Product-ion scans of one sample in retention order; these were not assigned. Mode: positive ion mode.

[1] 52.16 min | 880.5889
Large, 10-100%: 768.903, 862.732, 741.852, 601.751, 822.799, 493.474, 869.823, 283.160, 311.332, 823.847, 605.980, 844.833, 756.415, 320.113, 636.759, 603.810, 337.389, 626.105, 327.406, 786.979, 835.494, 701.730, 228.004, 718.599, 808.824, 865.747, 820.651, 312.358

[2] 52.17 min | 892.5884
Large, 10-100%: 875.026, 875.818, 834.811, 860.838, 706.839, 599.832, 753.963, 309.268, 811.727, 776.738, 681.453, 585.646, 587.804, 290.220, 603.707, 833.680, 568.464, 744.541, 661.372, 382.240, 720.783, 832.627, 709.686, 630.677, 751.819, 636.328, 246.064, 765.878

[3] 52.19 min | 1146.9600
Large, 10-100%: 1129.302, 1035.115, 707.780, 820.158, 598.606, 627.881, 1007.929, 1060.988, 883.869, 1058.449, 838.878, 1130.878, 237.258, 908.871, 709.006, 878.924, 706.498, 807.789, 943.240, 660.854
Small, 0-10%: 614.358, 584.887, 1032.156, 1037.558, 798.304, 312.124, 1077.058, 414.363

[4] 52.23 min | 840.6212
Large, 10-100%: 655.697, 709.628, 309.219, 822.879, 184.028, 708.672, 707.590, 654.712, 782.733
Small, 0-10%: 653.736, 728.854, 603.552, 631.633, 823.779, 780.843, 585.628, 781.629, 601.689, 829.209, 227.127, 727.651, 810.316, 753.589, 605.670, 807.099, 701.905, 791.864, 723.685

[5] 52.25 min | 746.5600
Large, 10-100%: 184.087, 687.570, 185.102
Small, 0-10%: 186.108, 728.734, 686.595, 561.709, 388.313, 729.758, 622.643, 605.702

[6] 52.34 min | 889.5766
Large, 10-100%: 706.712, 758.690, 629.739, 871.912, 757.766, 704.969, 871.160, 744.723, 857.826, 831.845
Small, 0-10%: 788.800, 777.995, 707.598, 832.907, 777.002, 830.904, 813.818, 759.751, 829.266, 607.557, 623.526, 853.958, 587.750, 603.680, 604.870, 627.912, 791.792, 327.331

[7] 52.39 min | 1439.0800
Large, 10-100%: 732.651, 706.669, 733.650, 707.634, 746.688, 720.673
Small, 0-10%: 915.665, 747.706, 721.653, 889.705, 1379.327, 731.742, 1380.278, 916.730, 708.615, 730.681, 890.726

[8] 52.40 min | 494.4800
Large, 10-100%: 140.107
Small, 0-10%: 476.444, 436.415, 123.117, 438.358, 324.362, 459.444, 153.091, 479.458, 437.354, 111.080, 109.101, 97.101, 434.436, 284.295, 169.134, 111.117, 95.086, 154.123

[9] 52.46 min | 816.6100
Large, 10-100%: 631.699, 184.127, 630.724, 798.742, 629.741, 731.661
Small, 0-10%: 561.722, 758.678, 675.743, 757.685, 632.489

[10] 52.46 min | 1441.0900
Large, 10-100%: 733.688, 707.661, 734.684, 708.637, 732.687, 706.637, 735.659, 709.631, 747.693, 722.740, 721.720, 748.771
Small, 0-10%: 1381.305, 1382.345, 746.675, 720.575, 917.793, 916.741, 891.798, 890.829, 918.885, 916.129, 723.824, 889.808, 818.779

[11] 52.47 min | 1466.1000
Large, 10-100%: 733.678, 732.704, 734.649, 747.697, 746.703
Small, 0-10%: 916.766, 1406.227, 915.767, 748.711, 1407.342, 758.681, 707.651, 757.699, 917.833, 708.630

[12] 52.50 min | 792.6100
Large, 10-100%: 184.073, 233.067
Small, 0-10%: 185.076, 609.487, 146.984, 569.289, 719.819, 473.489

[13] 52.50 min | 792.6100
Large, 10-100%: 607.698, 774.814, 605.635, 734.649, 733.698, 606.779, 707.647, 184.086, 732.560, 651.699, 547.547, 609.581, 706.484, 573.482, 775.820
Small, 0-10%: 522.535, 510.315, 634.564, 585.549, 464.507, 232.055, 560.656, 633.540, 493.588, 509.573, 647.672, 604.709, 615.911

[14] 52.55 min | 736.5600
Large, 10-100%: 184.073, 186.078, 185.077, 187.081
Small, 0-10%: 125.000, 127.004

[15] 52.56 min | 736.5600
Large, 10-100%: 184.039, 185.037, 186.014, 595.583, 624.643, 187.022, 693.612
Small, 0-10%: 718.753, 188.062, 677.524

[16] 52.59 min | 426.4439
Large, 10-100%: 408.420, 396.420, 300.326
Small, 0-10%: 366.372, 310.310, 327.382, 398.436, 370.404, 354.372, 272.295, 97.101, 296.334, 378.407, 109.102, 382.408

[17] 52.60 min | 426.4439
Large, 10-100%: 408.492, 409.426
Small, 0-10%: 370.419, 300.358, 391.431, 328.387, 407.655, 272.330, 310.344

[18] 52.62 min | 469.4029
Large, 10-100%: 138.086, 185.102, 217.073, 450.458, 451.425
Small, 0-10%: 139.061, 340.353, 171.086, 189.071, 98.078, 124.054, 184.057, 140.093, 368.457, 413.366, 203.174, 109.087

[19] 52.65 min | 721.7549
Large, 10-100%: 184.073, 368.388, 185.077
Small, 0-10%: 186.078, 345.799, 144.970, 144.858, 440.101, 500.423, 500.445

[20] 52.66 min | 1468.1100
Large, 10-100%: 184.073, 185.077, 186.078
Small, 0-10%: 125.000

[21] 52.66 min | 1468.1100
Large, 10-100%: 734.654, 733.675, 735.623, 732.688, 748.676, 747.663
Small, 0-10%: 736.599, 749.693, 1408.264, 917.843, 746.663, 918.823, 916.856, 1409.289

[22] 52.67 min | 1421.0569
Large, 10-100%: 733.625, 688.722, 689.684, 732.730, 703.861
Small, 0-10%: 916.788, 704.613, 1362.192, 707.603, 747.844, 812.882, 746.750, 872.708, 1403.213, 690.469, 915.828, 718.787, 691.781, 1231.825, 830.600, 1361.166, 389.291, 1035.322, 715.742, 734.531, 714.712, 818.646, 871.731

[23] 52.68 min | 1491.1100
Large, 10-100%: 757.670, 733.677, 758.657, 734.669, 732.658, 756.660, 759.648, 771.698, 747.672, 772.675
Small, 0-10%: 748.762, 1431.198, 735.681, 770.629, 746.726, 940.774, 916.716, 941.742, 1432.227, 917.769, 1125.200, 939.791, 773.716, 1125.946, 749.696

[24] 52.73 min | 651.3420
Large, 10-100%: 634.288, 295.300, 322.010, 595.443, 594.470
Small, 0-10%: 184.066, 632.702, 593.625, 591.565, 634.952, 592.991, 577.610

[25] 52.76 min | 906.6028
Large, 10-100%: 888.958, 874.763, 603.767, 889.850, 355.201, 801.481, 808.859, 583.658, 722.453, 446.429, 846.785, 321.167, 354.411, 657.842, 308.171, 848.754, 888.161, 758.814, 794.800, 640.452, 322.164, 616.607, 475.243, 726.449, 311.365, 749.262, 871.624, 625.712

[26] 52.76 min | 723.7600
Large, 10-100%: 369.432, 678.503, 705.707, 184.108, 706.709, 665.897, 667.576
Small, 0-10%: 663.907, 185.020, 363.344, 648.199, 441.422, 625.665, 691.846, 676.981, 635.737, 649.621, 665.014, 687.863, 660.824, 309.988, 679.720

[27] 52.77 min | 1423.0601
Large, 10-100%: 690.714, 732.678, 691.766, 733.661, 747.806, 704.888, 705.796, 746.725, 690.083
Small, 0-10%: 915.817, 916.860, 1364.293, 734.742, 874.733, 716.687, 1363.485, 704.190, 873.793, 761.871, 717.859

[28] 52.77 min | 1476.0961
Large, 10-100%: 744.658, 732.636, 746.597, 758.614
Small, 0-10%: 744.025, 927.741, 1417.356, 915.728, 745.320, 1109.641, 817.840, 742.705, 733.641, 1110.665

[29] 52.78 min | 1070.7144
Large, 10-100%: 584.630, 908.738, 746.707, 566.655
Small, 0-10%: 585.265, 1052.880, 757.746

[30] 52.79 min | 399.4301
Large, 10-100%: 299.209, 381.375, 199.196, 255.246, 273.335
Small, 0-10%: 339.388, 382.409, 203.243, 231.261, 343.374, 297.237, 357.399, 341.396, 300.274, 363.368, 225.229, 287.337, 243.202, 189.218, 123.117, 283.248

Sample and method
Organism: Homo sapiens
Acquired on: LTQ Orbitrap Velos
Sample: treatment: mock infection; time: 0 h; material: primary human airway epithelial cells; method: lipidomics LC-MS/MS positive mode, HSS T3 column, LTQ Orbitrap Velos
Study: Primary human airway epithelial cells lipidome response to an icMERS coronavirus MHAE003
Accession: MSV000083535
